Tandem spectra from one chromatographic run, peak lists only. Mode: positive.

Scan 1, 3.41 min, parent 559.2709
mz | Intensity
---: | ---:
559.274 | 100
550.762 | 7
550.272 | 11
549.257 | 14
515.751 | 28
514.737 | 13
507.730 | 7
486.246 | 10
484.730 | 11
439.726 | 12
433.224 | 10
426.113 | 9
417.721 | 10
416.711 | 7
358.689 | 7
358.045 | 7
357.107 | 14
317.169 | 8
306.070 | 9
301.105 | 8
288.050 | 9
284.061 | 7
269.088 | 9
229.130 | 7
226.083 | 7
215.075 | 11
201.053 | 7
188.074 | 7
181.055 | 15
158.013 | 8
146.059 | 9
145.099 | 10
139.999 | 11
134.063 | 8
125.075 | 7
86.058 | 15

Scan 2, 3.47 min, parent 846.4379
mz | Intensity
---: | ---:
642.370 | 4
626.369 | 3
625.355 | 6
624.354 | 27
588.377 | 3
588.320 | 5
477.293 | 5
476.313 | 5
432.240 | 4
416.219 | 7
415.214 | 50
397.202 | 3
392.279 | 7
320.260 | 3
281.145 | 10
240.085 | 6
222.075 | 4
219.214 | 8
204.085 | 7
186.086 | 5
159.118 | 3
148.065 | 4
147.063 | 4
144.067 | 4
138.057 | 22
137.136 | 3
136.088 | 7
135.081 | 43
133.064 | 6
120.090 | 4
119.085 | 100
111.119 | 3
107.089 | 5
99.044 | 6
97.028 | 3
84.044 | 6

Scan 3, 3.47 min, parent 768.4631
mz | Intensity
---: | ---:
692.209 | 5
558.791 | 9
521.100 | 3
433.256 | 7
432.223 | 4
417.162 | 4
415.211 | 64
415.153 | 8
390.123 | 4
375.162 | 3
305.209 | 10
288.204 | 9
287.209 | 11
282.142 | 3
281.140 | 15
273.076 | 4
270.196 | 5
204.084 | 3
203.174 | 5
201.159 | 4
201.128 | 5
173.109 | 8
166.088 | 5
161.093 | 6
145.095 | 4
135.080 | 48
130.973 | 7
120.090 | 9
119.087 | 100
111.048 | 19
109.099 | 5
107.088 | 6
105.067 | 12
85.029 | 4
83.052 | 9
73.063 | 4

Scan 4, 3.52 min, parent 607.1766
mz | Intensity
---: | ---:
607.174 | 2
529.145 | 2
470.116 | 9
469.116 | 100
451.105 | 15
437.098 | 7
419.081 | 13
409.091 | 9
392.085 | 2
391.086 | 9
337.037 | 7
327.051 | 4
304.091 | 2
303.092 | 3
301.064 | 5
295.031 | 2
287.060 | 3
275.095 | 2
271.058 | 2
269.046 | 16
261.073 | 2
254.047 | 3
253.053 | 8
243.062 | 8
241.044 | 2
235.058 | 5
227.070 | 3
226.061 | 2
180.035 | 2
179.038 | 3
168.036 | 3
167.036 | 21
165.055 | 50
151.039 | 25
149.022 | 2

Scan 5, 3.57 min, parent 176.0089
mz | Intensity
---: | ---:
146.008 | 6
125.012 | 14
120.960 | 4
118.002 | 8
116.993 | 7
116.006 | 10
107.993 | 9
107.000 | 16
105.938 | 4
104.014 | 55
100.988 | 9
97.995 | 6
95.999 | 8
95.008 | 100
94.981 | 6
94.904 | 4
86.992 | 7
86.004 | 35
79.023 | 7

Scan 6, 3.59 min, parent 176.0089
mz | Intensity
---: | ---:
146.010 | 12
125.016 | 18
120.965 | 6
118.946 | 4
116.005 | 16
107.989 | 4
107.003 | 9
105.016 | 7
104.084 | 4
104.013 | 17
97.000 | 6
96.006 | 7
95.034 | 6
95.010 | 100
94.920 | 3
86.993 | 16
86.003 | 38
77.991 | 10
76.997 | 4

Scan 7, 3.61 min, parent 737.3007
mz | Intensity
---: | ---:
381.150 | 7
380.148 | 51
279.077 | 5
278.078 | 25
277.072 | 100
263.053 | 2

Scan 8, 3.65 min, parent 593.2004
mz | Intensity
---: | ---:
473.142 | 8
456.136 | 2
455.138 | 13
437.115 | 2
424.112 | 15
423.109 | 100
423.050 | 3
413.116 | 3
395.116 | 3
395.072 | 2
381.097 | 16
363.090 | 4
351.120 | 2
339.049 | 8
289.113 | 3
227.033 | 17
221.083 | 17
220.072 | 3
219.067 | 43
201.058 | 3
193.051 | 7
182.050 | 7
181.050 | 49
167.038 | 5
166.060 | 3
165.056 | 14

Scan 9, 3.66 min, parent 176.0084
mz | Intensity
---: | ---:
154.963 | 2
146.007 | 5
117.998 | 3
116.993 | 2
116.006 | 24
109.988 | 4
107.000 | 5
105.016 | 2
104.014 | 4
97.006 | 2
96.000 | 7
95.010 | 100
87.998 | 2
86.997 | 7
86.003 | 31
85.983 | 3
76.999 | 4

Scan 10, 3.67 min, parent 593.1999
mz | Intensity
---: | ---:
473.151 | 9
455.142 | 16
438.131 | 6
424.105 | 21
423.112 | 100
406.037 | 7
382.105 | 16
381.096 | 41
380.086 | 8
375.055 | 6
367.100 | 7
357.134 | 8
340.054 | 9
339.048 | 9
300.788 | 8
275.098 | 11
228.970 | 11
227.040 | 31
221.120 | 9
221.083 | 41
220.075 | 10
219.065 | 36
210.966 | 7
206.051 | 6
204.041 | 7
200.045 | 9
193.051 | 6
182.053 | 8
181.051 | 78
181.025 | 6
167.039 | 38
166.025 | 8
165.053 | 49
153.055 | 8
135.044 | 18
108.059 | 7

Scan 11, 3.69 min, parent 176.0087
mz | Intensity
---: | ---:
156.989 | 4
146.008 | 12
125.010 | 9
118.004 | 4
117.008 | 3
116.007 | 40
108.009 | 3
106.997 | 5
104.015 | 23
95.010 | 100
94.969 | 6
89.988 | 7
86.988 | 4
86.074 | 2
86.005 | 31
85.978 | 10
84.055 | 2
77.990 | 4
77.000 | 26
74.978 | 6

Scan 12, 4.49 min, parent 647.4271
mz | Intensity
---: | ---:
425.271 | 14
371.221 | 5
370.214 | 10
369.206 | 25
351.193 | 7
341.206 | 5
300.248 | 4
285.118 | 5
271.826 | 4
261.138 | 4
248.135 | 4
245.119 | 5
231.106 | 4
230.089 | 5
229.090 | 23
217.085 | 4
213.092 | 5
205.095 | 4
203.113 | 4
203.069 | 19
202.082 | 4
189.126 | 5
189.057 | 6
173.132 | 4
167.125 | 4
167.071 | 5
166.057 | 12
165.054 | 100
163.038 | 18
159.118 | 4
147.845 | 4
131.085 | 8
125.119 | 4
125.099 | 4
113.098 | 3
111.084 | 7

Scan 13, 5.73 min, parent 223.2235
mz | Intensity
---: | ---:
162.137 | 9
159.945 | 6
150.135 | 100
149.140 | 23
148.120 | 11
146.104 | 6
135.109 | 6
132.959 | 10
124.119 | 11
121.102 | 15
120.066 | 8
110.101 | 13
107.087 | 20
106.047 | 10
105.067 | 10
96.082 | 16
95.088 | 17
95.049 | 15
93.071 | 40
91.053 | 25
86.946 | 9

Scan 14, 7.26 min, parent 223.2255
mz | Intensity
---: | ---:
223.227 | 6
206.199 | 13
150.136 | 100
149.138 | 10
135.115 | 17
123.116 | 10
122.108 | 8
120.060 | 5
108.089 | 19
107.085 | 20
106.047 | 6
94.074 | 14
93.069 | 7
91.044 | 7
81.068 | 17

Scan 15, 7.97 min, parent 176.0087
mz | Intensity
---: | ---:
146.006 | 18
137.006 | 4
125.012 | 9
117.006 | 7
116.113 | 3
116.006 | 29
109.986 | 2
106.998 | 8
104.014 | 20
99.979 | 2
97.998 | 3
95.010 | 100
89.979 | 2
86.994 | 13
86.004 | 34
79.001 | 2
76.997 | 5
76.918 | 3
72.992 | 4

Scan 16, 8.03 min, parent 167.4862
mz | Intensity
---: | ---:
157.010 | 6
139.925 | 14
138.992 | 6
138.024 | 23
137.018 | 11
133.914 | 7
131.008 | 9
125.014 | 11
119.935 | 8
111.004 | 8
110.007 | 9
109.008 | 12
102.994 | 10
102.000 | 30
100.992 | 11
100.001 | 100
92.974 | 11
90.951 | 9
87.022 | 10

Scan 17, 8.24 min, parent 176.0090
mz | Intensity
---: | ---:
146.006 | 24
125.012 | 5
119.999 | 2
116.006 | 26
109.990 | 3
105.012 | 4
104.016 | 23
99.012 | 5
97.004 | 4
96.001 | 18
95.009 | 100
86.996 | 18
86.005 | 28
81.963 | 5
81.016 | 2
78.996 | 4
77.990 | 4
77.975 | 3
72.968 | 3

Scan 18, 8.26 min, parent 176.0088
mz | Intensity
---: | ---:
145.996 | 6
136.956 | 2
126.010 | 4
117.012 | 8
116.006 | 20
110.989 | 5
107.001 | 20
104.014 | 47
102.952 | 4
100.939 | 5
97.997 | 3
96.009 | 17
95.009 | 100
88.916 | 2
87.911 | 3
86.991 | 7
86.057 | 4
86.005 | 16
81.993 | 4
80.017 | 3
77.988 | 6
76.996 | 13

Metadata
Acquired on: Maxis II HD Bruker q-TOF
Preparation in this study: Pooled pure compounds per plate column, analysed by LC-ESI-MS/MS on a Maxis II HD Bruker q-TOF in positive mode with one LC method.
Sample: run type: standard
Dataset: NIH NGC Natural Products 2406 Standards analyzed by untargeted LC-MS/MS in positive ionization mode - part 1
